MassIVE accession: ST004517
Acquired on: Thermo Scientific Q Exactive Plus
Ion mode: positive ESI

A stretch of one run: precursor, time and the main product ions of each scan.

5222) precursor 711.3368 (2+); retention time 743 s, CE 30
784.491|97;694.320|108;693.820|190;665.187|86;627.781|69;622.162|78;621.160|315;597.801|71;577.135|228;473.144|66;429.118|197;385.092|343;302.581|186;302.079|773;281.102|108;280.066|100;237.076|415;221.139|80;206.559|84;206.058|561;194.053|74;193.050|999;184.044|198;177.112|212;149.023|656;133.086|602;117.091|67;110.036|332

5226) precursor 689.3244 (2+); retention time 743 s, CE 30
740.463|83;672.306|103;671.806|166;665.187|78;621.160|260;605.766|74;583.753|61;577.134|185;575.788|88;473.144|67;429.118|187;385.092|301;302.580|215;302.078|799;281.102|91;280.065|100;237.076|419;221.139|70;206.559|97;206.057|559;194.053|74;193.049|999;184.044|191;177.112|194;149.023|591;133.086|571;117.091|61;110.036|290

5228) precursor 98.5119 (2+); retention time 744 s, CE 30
133.974|116;131.974|202;113.964|379;97.009|268;96.009|194;90.948|157;87.004|427;83.418|101;81.070|967;79.054|330;72.937|481;71.880|105;71.050|128;70.066|97;68.485|535;58.603|105;57.935|999;56.943|138;55.055|254

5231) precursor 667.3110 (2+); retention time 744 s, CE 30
665.187|72;650.292|83;649.794|117;621.160|190;583.753|86;577.134|172;561.741|99;553.777|98;539.727|81;517.714|86;457.752|61;429.118|173;385.092|264;302.580|250;302.079|999;281.101|94;280.065|107;237.076|339;221.139|63;206.559|85;206.057|481;194.053|62;193.049|860;184.044|157;177.112|192;149.023|465;133.086|547;110.036|248

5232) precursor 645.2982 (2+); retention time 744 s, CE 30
628.279|76;627.780|105;621.160|162;583.754|62;577.134|172;561.741|111;539.727|100;531.762|141;523.246|64;435.738|75;429.118|189;385.092|345;302.580|267;302.079|999;281.102|86;280.065|162;237.076|413;206.559|114;206.057|578;194.053|64;193.049|996;184.044|220;177.112|185;149.023|518;133.086|511;117.091|69;110.036|305;89.060|664

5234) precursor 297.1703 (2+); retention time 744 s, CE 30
344.173|120;343.166|121;304.173|28;303.170|151;291.171|55;280.264|109;271.144|49;235.130|92;234.628|419;181.106|69;180.102|781;179.095|33;172.086|81;167.090|72;166.086|999;164.071|72;163.081|42;154.578|54;154.076|445;138.092|36;131.575|40;131.073|191;126.091|422;125.084|184;124.076|144;110.060|45;97.425|45;67.781|82

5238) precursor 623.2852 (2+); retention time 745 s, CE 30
621.160|74;577.135|103;539.728|111;531.215|62;517.716|144;509.202|88;495.702|87;487.189|57;473.688|58;465.175|55;429.118|80;385.092|137;302.580|219;302.079|999;281.102|58;280.065|106;237.076|165;206.559|54;206.058|315;194.053|60;193.050|481;184.044|73;177.112|96;149.023|307;133.086|310;110.036|114;89.060|417;87.044|75

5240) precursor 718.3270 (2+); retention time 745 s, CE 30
665.186|61;621.160|120;577.134|131;429.117|117;398.601|64;398.099|145;385.091|215;302.580|318;302.078|999;281.102|118;280.066|102;237.076|253;221.139|131;206.559|143;206.057|609;193.049|705;184.044|210;177.112|290;162.031|60;149.023|405;133.086|729;131.070|101;124.080|102;117.091|130;110.036|350;103.039|303;102.068|119;101.060|140

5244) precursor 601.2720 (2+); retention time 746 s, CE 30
665.187|48;621.161|47;577.133|83;517.714|64;509.202|51;495.702|109;487.188|85;473.689|76;465.175|87;451.676|50;443.162|54;385.092|52;303.081|43;302.580|266;302.078|999;281.102|45;280.065|106;237.076|49;206.559|40;206.057|214;193.049|205;184.044|59;177.112|69;149.023|131;133.086|225;110.036|63;89.060|356;87.044|65

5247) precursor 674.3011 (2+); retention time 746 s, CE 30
621.159|82;577.135|105;568.733|64;524.706|68;429.119|84;398.603|69;398.100|149;385.092|183;302.580|252;302.079|999;281.103|96;280.065|118;237.076|200;221.139|101;206.559|113;206.057|528;193.050|560;184.044|210;177.112|316;149.023|359;133.086|709;131.070|80;124.081|84;117.091|144;110.036|329;103.039|281;102.068|112;101.060|173

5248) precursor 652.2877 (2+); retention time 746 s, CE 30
621.160|65;577.134|129;546.719|88;524.703|81;429.118|95;398.100|111;385.092|138;302.580|278;302.078|999;281.102|80;280.065|95;237.076|189;221.138|96;206.559|107;206.057|470;193.049|500;184.044|156;177.112|230;162.031|53;149.023|330;133.086|585;131.070|66;124.080|59;117.091|112;110.036|302;103.039|229;102.068|78;101.060|124

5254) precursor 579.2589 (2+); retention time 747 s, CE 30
665.183|42;577.132|67;495.700|60;487.188|41;474.189|45;473.688|50;465.175|79;451.673|62;443.162|59;421.150|41;385.092|74;302.580|259;302.079|999;280.065|70;237.077|52;206.558|50;206.057|258;193.049|249;184.044|71;177.112|104;149.023|211;133.086|226;117.091|59;110.036|98;101.060|82;89.060|429;88.023|38;87.044|98

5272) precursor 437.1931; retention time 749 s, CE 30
437.193|999;303.121|10

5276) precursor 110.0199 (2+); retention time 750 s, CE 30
180.378|482;124.646|457;97.426|806;86.033|412;68.735|999;68.732|944

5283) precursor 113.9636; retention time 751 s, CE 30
97.426|565;94.516|186;92.097|215;68.249|999;57.433|198;55.187|170

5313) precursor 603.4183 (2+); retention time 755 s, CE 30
956.638|123;898.594|124;840.556|127;782.516|101;724.464|86;302.581|83;302.079|163;281.101|79;237.076|123;233.174|97;221.138|78;206.559|73;206.058|259;193.049|284;184.044|194;177.112|269;175.133|290;149.024|191;133.086|673;131.070|115;117.091|770;115.075|103;110.036|331;103.039|88;101.060|295;89.060|999;88.023|84;87.044|404

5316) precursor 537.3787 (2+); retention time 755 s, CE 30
882.609|78;825.558|61;824.557|176;767.521|72;766.517|192;709.470|44;708.473|116;650.432|70;459.280|55;302.079|98;282.279|93;281.102|37;237.076|42;233.175|83;206.057|115;193.050|136;177.112|138;175.133|303;149.024|57;133.086|330;118.094|67;117.091|999;115.075|84;110.036|106;101.060|125;99.080|52;89.060|562;87.044|178

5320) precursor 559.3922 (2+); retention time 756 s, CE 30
926.620|84;869.591|73;868.579|177;811.538|78;810.545|222;752.500|174;694.452|92;302.078|95;281.102|77;233.175|101;221.138|74;206.057|92;193.049|152;177.112|188;175.133|335;149.023|109;133.086|556;131.071|79;117.091|999;115.075|165;110.036|260;101.060|386;99.081|69;97.425|92;89.060|812;88.023|59;87.044|343;80.055|61

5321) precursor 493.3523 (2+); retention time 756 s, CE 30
795.547|63;794.546|140;737.505|61;736.504|180;679.465|51;678.462|173;620.427|94;603.393|43;485.342|42;475.302|51;371.229|88;233.175|96;206.058|64;177.112|89;176.136|40;175.133|319;133.086|209;118.094|57;117.091|999;115.075|78;110.036|66;101.060|83;99.080|56;97.425|71;95.086|40;89.060|372;87.044|118;81.070|40

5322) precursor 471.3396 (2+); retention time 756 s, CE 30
808.562|35;751.522|35;750.523|140;693.479|43;692.474|157;634.436|145;617.406|41;576.395|59;559.366|35;385.241|45;327.201|87;299.258|125;233.175|99;193.049|67;177.112|55;176.136|39;175.133|331;133.086|243;118.094|66;117.091|999;115.075|79;110.036|48;101.060|69;99.080|58;89.060|325;87.044|129;80.948|43;73.029|40

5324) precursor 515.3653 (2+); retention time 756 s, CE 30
839.569|53;838.570|112;781.528|61;780.533|202;723.493|87;722.485|198;664.450|130;606.405|52;506.854|47;415.253|63;302.080|54;233.174|123;206.057|77;193.050|105;177.113|109;175.133|323;133.086|368;118.094|59;117.091|999;115.075|110;110.036|162;101.096|47;101.060|202;99.080|65;97.427|61;89.060|420;87.044|219;73.029|58

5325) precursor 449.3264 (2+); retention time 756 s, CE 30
772.245|39;764.534|46;707.500|41;706.492|123;649.455|64;648.453|188;590.408|106;432.306|41;413.309|52;373.272|63;355.262|73;341.218|64;283.174|100;233.176|135;177.112|78;175.133|315;147.117|39;133.086|165;122.027|52;118.094|71;117.091|999;115.075|95;101.060|56;99.080|86;97.424|93;89.060|299;87.044|102;68.244|141

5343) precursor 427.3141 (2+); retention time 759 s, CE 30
662.469|145;645.446|87;604.428|103;587.405|85;409.294|102;391.285|159;373.278|102;356.268|248;297.190|127;233.174|90;189.128|123;177.112|88;175.132|320;149.096|95;149.024|102;133.086|266;121.101|128;117.091|999;115.075|113;107.085|112;99.081|243;95.085|157;89.060|348;87.044|523;81.070|286;71.086|90;67.055|93;60.053|98

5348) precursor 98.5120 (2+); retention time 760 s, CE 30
149.849|108;140.387|105;131.974|266;113.963|289;96.010|176;90.948|269;87.004|393;82.269|113;81.070|999;79.055|312;79.042|102;72.938|444;71.050|109;68.235|543;57.935|799;56.943|145;55.055|167

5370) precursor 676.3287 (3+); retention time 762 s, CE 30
577.132|115;473.145|63;429.118|108;399.102|115;398.602|391;398.100|999;386.096|57;385.092|267;369.155|58;325.129|126;302.580|146;302.079|501;281.102|202;280.066|78;243.151|53;237.076|239;221.138|145;206.559|145;206.057|664;199.126|109;194.053|64;193.050|642;184.546|56;184.044|386;177.112|335;163.038|57;162.031|78;149.023|383

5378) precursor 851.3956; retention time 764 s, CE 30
438.196|155;437.193|999

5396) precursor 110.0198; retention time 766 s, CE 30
80.530|846;58.061|999;55.163|834

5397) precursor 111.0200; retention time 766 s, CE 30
97.423|368;70.459|166;68.020|999

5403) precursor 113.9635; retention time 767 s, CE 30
97.424|999;88.113|136;79.631|145;67.137|129;59.916|134

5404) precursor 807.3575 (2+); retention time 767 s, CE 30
701.788|64;679.777|88;657.766|83;577.135|113;429.118|132;399.106|62;398.601|297;398.099|747;385.092|296;325.129|90;302.581|91;302.079|349;281.102|187;237.076|310;221.139|71;219.065|76;206.559|116;206.057|495;194.053|91;193.049|999;184.546|62;184.044|362;177.112|249;162.031|74;149.023|595;133.086|619;121.065|72;117.091|120

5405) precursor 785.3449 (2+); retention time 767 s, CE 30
813.201|79;680.276|106;679.775|92;657.762|146;635.752|103;613.735|77;577.135|96;429.118|125;398.601|352;398.100|999;385.092|270;325.129|121;302.581|80;302.079|347;281.102|180;237.076|323;221.139|75;206.559|95;206.057|409;194.053|75;193.050|854;184.073|460;184.045|248;177.112|240;149.023|538;133.086|565;117.091|114;110.036|211

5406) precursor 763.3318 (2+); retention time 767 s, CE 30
679.777|76;657.763|103;635.749|87;621.162|97;613.737|81;577.134|132;429.118|158;398.601|330;398.100|985;385.092|302;325.128|105;302.580|132;302.079|402;281.102|196;237.076|391;219.065|73;206.559|118;206.057|466;194.053|93;193.049|999;184.073|184;184.044|302;177.112|209;149.023|575;133.086|587;131.070|74;117.091|158;110.036|263

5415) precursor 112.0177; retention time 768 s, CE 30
108.300|173;97.426|999;69.894|198;66.062|181;60.294|156

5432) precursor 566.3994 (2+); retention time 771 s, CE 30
940.642|94;883.601|82;882.600|222;825.556|75;824.557|207;767.514|53;766.518|184;708.475|111;650.430|53;557.885|46;459.278|46;385.094|46;237.076|48;233.175|110;206.058|153;193.049|107;177.112|93;175.133|329;149.023|48;133.086|273;131.070|59;117.091|999;115.076|94;110.036|76;101.060|167;99.081|64;89.060|395;87.044|285

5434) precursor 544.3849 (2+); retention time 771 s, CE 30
896.617|94;839.568|71;838.571|204;781.533|43;780.533|192;723.488|36;722.487|137;664.447|57;527.371|103;437.195|122;415.254|50;233.174|113;206.057|33;193.049|53;177.112|89;175.133|304;133.086|235;118.094|59;117.091|999;115.075|103;110.036|57;103.064|53;102.063|246;101.096|43;101.060|854;99.080|52;89.060|380;87.044|237

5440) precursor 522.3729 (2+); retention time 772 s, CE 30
853.590|40;852.593|75;795.548|62;794.551|204;737.504|62;736.506|183;678.465|118;620.421|45;437.194|112;371.228|59;233.175|118;206.057|73;193.049|52;184.073|153;177.112|85;175.133|313;133.086|245;131.071|42;118.094|59;117.091|999;115.075|102;110.036|44;101.060|148;99.080|72;97.424|54;89.060|340;87.044|270;73.029|36

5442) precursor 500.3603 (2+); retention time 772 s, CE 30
809.558|45;808.562|128;751.525|86;750.520|238;693.482|55;692.482|174;675.446|30;635.440|31;634.439|95;576.395|29;429.119|40;385.243|37;327.203|55;233.175|119;206.058|33;193.049|74;177.112|59;176.136|31;175.133|323;133.086|222;118.094|63;117.091|999;115.075|94;101.096|42;101.060|145;99.080|58;89.060|299;87.044|187

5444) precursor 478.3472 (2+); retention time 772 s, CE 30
765.540|35;764.538|121;707.499|60;706.495|174;649.454|51;648.455|121;590.411|69;469.835|36;461.324|56;283.174|83;233.176|98;177.113|51;175.133|340;165.091|100;133.086|181;118.094|54;117.091|999;115.075|83;101.060|121;99.080|76;97.428|36;95.085|31;89.060|235;87.044|199;86.097|29;81.070|56;73.029|30;67.885|142

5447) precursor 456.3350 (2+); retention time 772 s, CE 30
721.516|33;720.509|125;663.472|55;662.470|191;645.439|41;605.427|41;604.427|113;587.397|41;439.320|31;355.230|34;297.191|46;291.216|34;239.149|72;233.175|140;177.112|57;176.136|32;175.133|311;133.086|142;118.094|57;117.091|999;115.075|84;103.064|108;102.063|259;101.096|34;101.060|954;99.081|64;89.060|228;87.044|172

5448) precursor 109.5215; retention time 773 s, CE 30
103.374|798;102.966|938;99.884|840;94.209|819;85.790|884;70.616|999;56.007|763

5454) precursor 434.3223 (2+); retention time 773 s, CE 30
676.485|111;618.443|135;601.410|43;560.401|106;417.296|47;417.218|57;311.204|46;291.216|49;233.175|160;195.122|85;177.112|46;175.133|326;166.094|42;165.091|74;136.084|59;135.117|71;133.086|61;120.089|97;119.086|142;118.094|79;117.091|999;115.076|54;99.080|75;93.070|41;89.060|194;87.044|109;81.070|46;69.070|53

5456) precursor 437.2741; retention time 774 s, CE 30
303.120|215;101.060|999;87.044|64;59.050|229

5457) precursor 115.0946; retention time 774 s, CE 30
100.608|177;97.427|789;67.794|625;67.790|999;63.494|199;61.919|168;60.518|208

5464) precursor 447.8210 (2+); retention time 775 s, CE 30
720.515|102;662.467|113;588.676|70;497.054|70;449.606|72;408.656|81;233.175|179;193.051|94;191.106|71;175.133|431;165.091|225;151.075|91;149.024|185;135.081|111;133.086|237;131.069|81;120.089|113;119.086|186;117.091|999;115.075|84;109.101|92;101.060|451;99.310|70;99.081|103;97.423|104;89.060|256;87.044|114;69.093|193

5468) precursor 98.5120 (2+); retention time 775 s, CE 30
185.830|102;131.974|100;116.972|127;113.964|281;110.968|90;97.009|142;90.948|193;88.005|119;87.004|238;81.070|999;79.055|277;72.938|416;70.066|140;67.985|215;67.981|484;67.672|103;57.935|767;56.943|122;55.055|98

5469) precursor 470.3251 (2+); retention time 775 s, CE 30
470.326|999;411.253|28;183.065|29;145.101|21;144.102|34;143.086|24;133.101|24;131.086|58;129.070|31;121.101|26;119.086|40;117.091|21;117.070|43;109.101|29;107.085|36;105.070|50;101.060|28;95.085|67;93.070|77;91.054|74;86.032|20;85.029|900;81.070|84;79.055|72;69.070|22;67.055|94

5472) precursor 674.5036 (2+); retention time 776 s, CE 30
674.506|651;658.485|56;657.479|296;385.094|58;349.259|67;325.128|61;302.580|91;302.078|122;291.217|122;281.102|55;251.092|55;237.075|72;233.175|301;206.560|60;206.058|206;193.050|232;184.044|110;177.112|148;175.133|561;149.024|172;133.086|349;131.070|80;117.091|999;115.075|201;110.036|300;103.039|67;102.068|53;101.060|273

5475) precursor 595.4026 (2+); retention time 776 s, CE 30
956.639|22;898.586|36;840.544|49;782.505|32;595.406|57;591.358|21;385.093|21;325.128|26;302.079|26;237.075|42;233.175|21;221.138|27;206.057|66;193.050|67;177.112|79;175.133|66;159.102|24;149.023|36;133.086|187;131.070|34;117.091|175;115.075|32;110.036|77;103.039|22;102.063|25;101.060|999;89.060|290;87.044|79

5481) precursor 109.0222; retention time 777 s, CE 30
104.459|721;101.896|775;89.900|774;75.211|836;70.620|999;64.472|747;58.319|785

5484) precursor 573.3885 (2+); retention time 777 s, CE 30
854.562|45;796.521|42;738.485|26;680.445|23;573.382|97;256.264|20;237.076|35;233.175|31;221.138|28;206.057|47;193.049|49;177.112|60;175.133|65;159.102|23;149.023|33;133.086|152;131.070|27;117.091|189;115.075|27;110.036|47;102.063|32;101.060|999;97.423|58;89.060|227;87.044|87

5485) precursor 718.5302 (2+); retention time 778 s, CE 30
718.532|807;701.506|337;577.519|87;385.092|94;349.258|78;325.129|88;302.580|65;302.079|176;291.216|127;281.101|131;237.075|130;233.175|286;221.139|73;206.559|93;206.058|294;193.049|355;184.073|191;184.045|122;177.112|239;175.133|540;149.024|206;133.086|547;131.070|98;117.091|999;115.075|187;110.036|386;103.039|88;101.060|370
